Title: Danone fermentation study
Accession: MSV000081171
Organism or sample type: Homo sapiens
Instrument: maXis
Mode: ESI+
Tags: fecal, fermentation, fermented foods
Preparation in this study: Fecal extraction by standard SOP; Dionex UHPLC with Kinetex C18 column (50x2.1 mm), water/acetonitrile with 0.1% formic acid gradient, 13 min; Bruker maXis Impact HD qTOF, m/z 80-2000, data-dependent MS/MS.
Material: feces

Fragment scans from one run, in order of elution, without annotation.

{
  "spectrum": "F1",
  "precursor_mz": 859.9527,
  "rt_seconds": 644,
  "mz": [108.087, 430.273, 438.290, 467.312, 530.093, 641.423, 725.161, 793.507, 802.867, 803.264, 803.555, 856.241, 856.581, 857.567, 857.599, 857.709, 857.814, 859.944],
  "int": [45, 47, 40, 54, 46, 40, 47, 43, 45, 78, 100, 53, 51, 44, 43, 56, 48, 58]
}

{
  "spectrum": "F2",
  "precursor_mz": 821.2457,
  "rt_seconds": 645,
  "mz": [87.045, 117.092, 186.127, 215.183, 287.190, 344.903, 409.270, 510.831, 641.971, 729.924, 783.548, 790.694, 803.231, 803.558, 807.215, 818.586, 818.719, 819.085],
  "int": [69, 71, 52, 43, 51, 46, 45, 50, 58, 78, 42, 42, 77, 100, 56, 86, 46, 53]
}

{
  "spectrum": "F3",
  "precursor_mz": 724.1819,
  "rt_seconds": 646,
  "mz": [87.044, 117.092, 200.129, 258.162, 325.900, 337.098, 487.326, 685.434, 686.442, 720.495, 721.376, 721.506, 721.564, 721.612, 721.844, 722.530, 724.178],
  "int": [45, 15, 18, 18, 15, 16, 16, 100, 59, 19, 14, 37, 16, 22, 18, 21, 83]
}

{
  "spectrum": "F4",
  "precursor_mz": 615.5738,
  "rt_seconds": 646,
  "mz": [99.078, 198.093, 226.956, 228.181, 240.946, 245.043, 269.086, 307.318, 478.983, 538.404, 566.936, 573.368, 583.373, 611.894, 612.393, 612.518, 612.911, 613.474],
  "int": [18, 23, 20, 36, 17, 17, 18, 20, 24, 17, 17, 43, 20, 44, 100, 32, 77, 18]
}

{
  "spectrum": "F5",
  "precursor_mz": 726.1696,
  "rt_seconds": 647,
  "mz": [81.030, 87.044, 117.091, 200.124, 203.132, 215.149, 233.177, 305.877, 685.434, 686.441, 723.162, 723.501, 723.565, 723.838, 724.179, 724.246, 724.510, 726.167],
  "int": [6, 8, 9, 4, 3, 5, 4, 5, 21, 7, 6, 16, 3, 16, 19, 4, 16, 100]
}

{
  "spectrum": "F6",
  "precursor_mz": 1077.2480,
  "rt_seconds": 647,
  "mz": [87.043, 326.960, 517.310, 909.081, 1052.737, 1053.220, 1072.605, 1073.226, 1073.272, 1073.744, 1073.835, 1074.234, 1074.754, 1075.190, 1075.272, 1075.565, 1075.722, 1077.246],
  "int": [20, 5, 5, 5, 7, 6, 6, 10, 13, 32, 6, 13, 15, 6, 10, 10, 100, 100]
}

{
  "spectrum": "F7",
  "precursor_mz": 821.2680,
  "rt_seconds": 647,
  "mz": [99.075, 101.074, 101.095, 175.129, 295.858, 359.202, 380.229, 389.259, 409.780, 525.344, 583.404, 744.321, 803.245, 803.564, 818.001, 818.583, 819.248, 819.618],
  "int": [57, 79, 97, 100, 62, 57, 62, 78, 57, 83, 57, 70, 62, 68, 88, 83, 92, 66]
}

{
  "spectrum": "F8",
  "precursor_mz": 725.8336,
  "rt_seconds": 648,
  "mz": [81.032, 87.045, 99.079, 175.135, 186.125, 200.127, 203.126, 215.155, 244.166, 430.283, 685.441, 686.444, 723.167, 723.427, 723.490, 723.844, 724.184, 725.831],
  "int": [6, 3, 3, 3, 4, 4, 3, 3, 3, 2, 17, 7, 8, 3, 13, 12, 8, 100]
}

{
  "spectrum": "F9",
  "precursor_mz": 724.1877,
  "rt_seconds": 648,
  "mz": [87.044, 117.091, 175.133, 186.129, 215.150, 267.177, 286.868, 325.216, 409.262, 524.189, 621.409, 685.430, 686.434, 718.167, 721.513, 721.604, 722.605],
  "int": [42, 18, 20, 18, 14, 16, 14, 19, 15, 14, 14, 100, 39, 19, 31, 18, 25]
}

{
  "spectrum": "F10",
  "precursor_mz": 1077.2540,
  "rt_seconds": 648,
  "mz": [81.026, 87.041, 117.087, 200.125, 221.136, 233.175, 795.551, 853.582, 1053.232, 1053.728, 1073.257, 1073.732, 1074.249, 1074.486, 1074.759, 1075.658, 1075.726, 1077.250],
  "int": [7, 7, 7, 13, 7, 8, 7, 7, 9, 9, 19, 11, 17, 7, 18, 14, 96, 100]
}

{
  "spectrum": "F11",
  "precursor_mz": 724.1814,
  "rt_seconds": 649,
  "mz": [87.044, 101.091, 215.144, 233.180, 247.832, 267.177, 325.222, 583.886, 603.408, 679.461, 685.441, 686.443, 720.498, 720.580, 720.632, 721.517, 722.504, 724.186],
  "int": [100, 23, 36, 43, 23, 25, 27, 23, 21, 22, 97, 62, 22, 29, 27, 35, 27, 51]
}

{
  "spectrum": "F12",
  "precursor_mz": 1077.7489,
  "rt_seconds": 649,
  "mz": [83.085, 187.130, 200.956, 409.957, 459.958, 536.072, 1017.644, 1030.653, 1047.193, 1053.224, 1053.702, 1073.754, 1074.270, 1074.777, 1075.266, 1075.731, 1076.226, 1077.745],
  "int": [5, 7, 5, 5, 6, 6, 7, 6, 6, 6, 9, 37, 29, 31, 12, 100, 92, 83]
}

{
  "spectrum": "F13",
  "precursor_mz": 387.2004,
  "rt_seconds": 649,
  "mz": [80.943, 101.074, 184.890, 283.148, 317.208, 329.219, 340.872, 341.197, 341.251, 342.202, 347.201, 385.220, 385.258, 385.304, 387.198],
  "int": [5, 5, 5, 8, 4, 5, 5, 9, 4, 5, 5, 14, 44, 5, 100]
}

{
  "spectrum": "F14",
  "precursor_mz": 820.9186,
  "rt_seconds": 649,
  "mz": [186.126, 258.163, 313.197, 325.897, 331.229, 447.284, 495.831, 505.325, 554.869, 787.039, 802.214, 803.231, 806.560, 816.545, 817.552, 818.572, 819.254, 820.923],
  "int": [28, 29, 22, 25, 36, 26, 29, 29, 26, 23, 23, 23, 25, 25, 36, 54, 33, 100]
}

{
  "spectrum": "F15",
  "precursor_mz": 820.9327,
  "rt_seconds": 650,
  "mz": [87.044, 99.084, 100.086, 117.093, 229.145, 233.177, 525.341, 554.376, 583.906, 786.023, 796.522, 802.884, 817.580, 818.083, 818.591, 818.706, 818.944, 819.252],
  "int": [99, 49, 39, 43, 38, 59, 68, 100, 54, 44, 39, 56, 65, 61, 56, 40, 37, 40]
}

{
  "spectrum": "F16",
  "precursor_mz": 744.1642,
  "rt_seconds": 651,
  "mz": [87.040, 158.964, 337.106, 366.146, 431.322, 615.585, 676.587, 724.821, 725.497, 725.842, 726.188, 740.192, 741.485, 741.615, 741.992, 742.448, 742.540, 744.162],
  "int": [10, 9, 14, 10, 9, 9, 15, 15, 13, 22, 10, 9, 14, 15, 21, 13, 18, 100]
}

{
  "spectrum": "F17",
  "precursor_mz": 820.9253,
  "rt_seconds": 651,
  "mz": [87.045, 117.092, 157.125, 206.139, 273.189, 438.791, 447.287, 612.927, 680.471, 803.212, 817.072, 817.547, 817.888, 818.604, 818.715, 818.917, 819.039, 820.917],
  "int": [18, 20, 14, 15, 15, 14, 18, 16, 16, 25, 16, 16, 16, 20, 22, 24, 16, 100]
}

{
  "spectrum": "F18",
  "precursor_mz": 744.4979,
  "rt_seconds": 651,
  "mz": [87.043, 117.089, 287.180, 316.212, 337.107, 570.400, 674.627, 676.619, 677.610, 708.466, 725.484, 725.837, 726.175, 741.343, 741.556, 742.519, 742.839, 744.500],
  "int": [21, 13, 15, 13, 14, 16, 12, 14, 22, 13, 20, 13, 25, 16, 19, 22, 30, 100]
}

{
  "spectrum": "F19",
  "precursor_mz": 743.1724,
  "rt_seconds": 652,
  "mz": [81.030, 87.047, 99.083, 101.075, 198.122, 203.132, 234.171, 244.164, 704.111, 725.505, 725.830, 737.888, 739.541, 740.489, 740.591, 740.643, 741.493, 741.590],
  "int": [52, 84, 60, 55, 53, 63, 42, 57, 43, 41, 100, 37, 56, 39, 55, 37, 83, 42]
}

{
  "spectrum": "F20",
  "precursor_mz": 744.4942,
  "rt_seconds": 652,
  "mz": [81.030, 87.044, 226.951, 229.143, 233.176, 365.137, 406.079, 435.951, 509.326, 725.495, 725.827, 726.163, 740.859, 741.583, 742.492, 742.513, 742.844, 744.498],
  "int": [8, 11, 7, 7, 5, 7, 5, 5, 8, 17, 18, 18, 5, 5, 20, 23, 26, 100]
}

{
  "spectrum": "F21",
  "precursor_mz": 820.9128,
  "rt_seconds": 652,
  "mz": [101.069, 101.093, 175.132, 204.136, 409.266, 447.299, 505.337, 554.358, 612.413, 795.540, 803.907, 816.567, 817.056, 817.450, 817.536, 818.589, 818.899, 820.914],
  "int": [19, 18, 17, 19, 20, 25, 17, 18, 30, 33, 25, 28, 18, 17, 17, 24, 21, 100]
}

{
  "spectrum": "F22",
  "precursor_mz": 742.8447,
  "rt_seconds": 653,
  "mz": [87.044, 176.109, 200.127, 203.134, 258.162, 306.213, 661.472, 671.570, 676.971, 739.459, 739.533, 739.587, 739.634, 740.170, 740.510, 740.841, 741.165, 742.845],
  "int": [100, 24, 22, 20, 22, 21, 20, 19, 20, 20, 30, 36, 21, 30, 25, 27, 23, 46]
}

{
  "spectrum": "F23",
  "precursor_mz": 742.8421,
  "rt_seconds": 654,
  "mz": [87.044, 115.077, 117.085, 200.124, 203.127, 229.142, 374.246, 425.206, 671.629, 725.828, 739.004, 739.256, 739.631, 740.438, 740.501, 740.848, 741.181, 742.846],
  "int": [62, 24, 34, 51, 35, 45, 29, 24, 31, 36, 32, 22, 26, 24, 36, 38, 34, 100]
}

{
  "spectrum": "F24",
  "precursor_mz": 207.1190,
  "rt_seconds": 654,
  "mz": [80.947, 83.066, 124.089, 148.086, 160.993, 165.115, 166.101],
  "int": [6, 7, 25, 40, 8, 100, 30]
}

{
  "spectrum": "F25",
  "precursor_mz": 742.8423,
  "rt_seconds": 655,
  "mz": [87.044, 145.089, 203.126, 204.131, 229.139, 338.903, 417.241, 632.423, 676.609, 709.826, 720.826, 725.486, 737.843, 739.201, 740.280, 740.843, 741.187, 742.848],
  "int": [56, 25, 15, 14, 18, 14, 22, 16, 16, 18, 21, 16, 23, 21, 17, 35, 22, 100]
}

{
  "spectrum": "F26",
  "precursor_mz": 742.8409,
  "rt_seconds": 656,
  "mz": [81.031, 87.043, 99.080, 117.090, 200.119, 203.127, 229.142, 258.171, 287.183, 349.274, 533.327, 567.874, 705.501, 739.257, 739.475, 740.166, 741.210, 742.845],
  "int": [23, 82, 21, 19, 17, 20, 29, 26, 19, 17, 17, 20, 17, 22, 33, 32, 18, 100]
}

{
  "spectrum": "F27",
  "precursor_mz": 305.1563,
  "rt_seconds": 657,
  "mz": [89.019, 90.975, 91.055, 136.114, 158.965, 212.240, 213.086, 236.987, 237.116, 245.832, 260.995, 287.164, 303.147, 305.158],
  "int": [4, 3, 10, 5, 3, 3, 3, 3, 3, 3, 2, 3, 5, 100]
}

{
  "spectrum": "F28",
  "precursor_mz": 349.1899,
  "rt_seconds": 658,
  "mz": [169.028, 239.064, 250.943, 282.979, 283.138, 301.212, 304.264, 347.178, 347.269],
  "int": [49, 67, 40, 44, 64, 51, 51, 100, 42]
}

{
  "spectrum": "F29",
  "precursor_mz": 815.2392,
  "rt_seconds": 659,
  "mz": [99.080, 101.097, 117.088, 157.120, 175.137, 215.149, 325.218, 438.288, 496.325, 554.878, 621.409, 622.418, 641.417, 738.515, 744.164, 812.069, 812.534, 813.561],
  "int": [50, 50, 100, 69, 55, 56, 50, 51, 97, 58, 50, 55, 50, 55, 49, 47, 63, 96]
}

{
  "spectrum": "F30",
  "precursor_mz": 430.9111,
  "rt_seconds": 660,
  "mz": [90.977, 153.077, 158.963, 226.953, 251.057, 260.890, 264.064, 281.148, 297.173, 318.874, 362.927, 365.130, 428.235, 428.312, 428.360, 429.292, 429.325, 429.392],
  "int": [9, 4, 14, 100, 5, 4, 4, 8, 4, 4, 4, 10, 9, 10, 6, 22, 12, 4]
}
